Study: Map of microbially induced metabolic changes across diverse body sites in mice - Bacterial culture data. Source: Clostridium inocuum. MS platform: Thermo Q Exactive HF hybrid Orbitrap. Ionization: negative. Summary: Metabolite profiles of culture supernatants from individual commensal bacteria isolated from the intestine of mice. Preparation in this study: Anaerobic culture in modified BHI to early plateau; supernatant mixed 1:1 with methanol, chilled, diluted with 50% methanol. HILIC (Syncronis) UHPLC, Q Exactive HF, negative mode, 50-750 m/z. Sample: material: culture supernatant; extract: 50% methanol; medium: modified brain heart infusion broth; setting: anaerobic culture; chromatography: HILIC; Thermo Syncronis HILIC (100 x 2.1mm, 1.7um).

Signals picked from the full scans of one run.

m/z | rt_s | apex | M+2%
357.249 | 507 | 9.3e4 | -
366.213 | 507 | 9.2e4 | -
746.352 | 507 | 7.8e4 | -
332.145 | 507 | 6.4e4 | -
403.181 | 507 | 5.0e4 | -
276.119 | 507 | 3.0e4 | -
301.129 | 507 | 2.8e4 | -
358.171 | 507 | 1.7e4 | -
550.213 | 507 | 1.5e4 | -
676.303 | 507 | 1.3e4 | -
115.944 | 507 | 1.2e4 | -
296.085 | 507 | 1.1e4 | -
421.244 | 507 | 1.0e4 | -
326.182 | 507 | 9.8e3 | -
210.087 | 507 | 7.3e4 | -
203.066 | 507 | 6.9e4 | -
503.159 | 507 | 3.0e4 | -
419.176 | 507 | 1.0e4 | -
549.165 | 508 | 1.0e5 | -
260.087 | 508 | 5.7e4 | -
464.122 | 508 | 4.3e4 | -
432.184 | 508 | 3.9e4 | -
722.297 | 508 | 3.3e4 | -
435.234 | 508 | 2.6e4 | -
365.194 | 508 | 2.4e4 | -
373.171 | 508 | 2.4e4 | -
304.113 | 508 | 2.1e4 | -
488.197 | 508 | 2.0e4 | -
119.924 | 508 | 1.7e4 | -
306.129 | 508 | 1.4e4 | -
306.075 | 508 | 1.2e4 | -
487.213 | 509 | 7.0e4 | -
346.124 | 509 | 4.0e4 | -
367.070 | 509 | 3.8e4 | -
460.203 | 509 | 2.5e4 | -
526.249 | 509 | 2.0e4 | -
465.244 | 509 | 1.4e4 | -
414.270 | 509 | 1.2e4 | -
454.301 | 509 | 1.1e4 | -
338.182 | 510 | 8.4e4 | -
547.224 | 510 | 4.5e4 | -
414.197 | 510 | 4.4e4 | -
100.926 | 510 | 4.2e4 | -
320.171 | 510 | 2.8e4 | -
544.223 | 510 | 2.4e4 | -
275.087 | 510 | 2.0e4 | -
355.233 | 510 | 1.4e4 | -
219.061 | 510 | 7.6e4 | -
324.166 | 510 | 6.4e4 | 20
368.192 | 510 | 4.5e4 | -
431.179 | 510 | 3.0e4 | -
352.197 | 510 | 2.9e4 | -
235.075 | 510 | 2.5e4 | -
262.103 | 510 | 2.1e4 | -
357.224 | 510 | 2.0e4 | -
587.265 | 510 | 1.8e4 | -
157.967 | 510 | 1.7e4 | -
273.119 | 510 | 1.4e4 | -
543.239 | 510 | 1.2e4 | -
259.103 | 511 | 9.8e4 | -
358.106 | 511 | 6.7e4 | -
311.036 | 511 | 6.0e4 | -
200.017 | 511 | 3.6e4 | -
115.003 | 511 | 2.6e4 | -
343.208 | 511 | 2.3e4 | -
341.145 | 511 | 1.9e4 | -
343.197 | 511 | 1.0e4 | -
329.218 | 512 | 5.8e4 | -
218.077 | 512 | 5.6e4 | -
343.233 | 512 | 4.7e4 | -
396.187 | 512 | 3.4e4 | -
433.155 | 512 | 2.7e4 | -
285.101 | 512 | 2.6e4 | -
292.114 | 512 | 2.0e4 | -
188.067 | 512 | 1.9e4 | -
329.145 | 512 | 1.5e4 | -
114.019 | 512 | 1.4e4 | -
294.157 | 512 | 1.4e4 | -
257.124 | 513 | 6.3e4 | -
136.891 | 513 | 4.8e4 | -
524.245 | 513 | 4.5e4 | -
559.234 | 513 | 3.8e4 | -
346.054 | 513 | 3.4e4 | -
387.234 | 513 | 1.6e4 | -
135.894 | 513 | 1.3e4 | -
429.197 | 513 | 1.3e4 | -
78.959 | 513 | 3.4e4 | -
290.098 | 513 | 3.1e4 | -
549.277 | 513 | 2.9e4 | -
238.993 | 513 | 2.7e4 | -
171.910 | 513 | 2.6e4 | -
61.988 | 513 | 2.5e4 | -
165.018 | 513 | 2.4e4 | -
543.687 | 513 | 2.0e4 | -
190.017 | 513 | 1.4e4 | -
575.229 | 514 | 7.0e4 | -
359.228 | 514 | 7.0e4 | -
253.986 | 514 | 6.1e4 | -
222.048 | 514 | 5.2e4 | -
371.155 | 514 | 3.7e4 | -
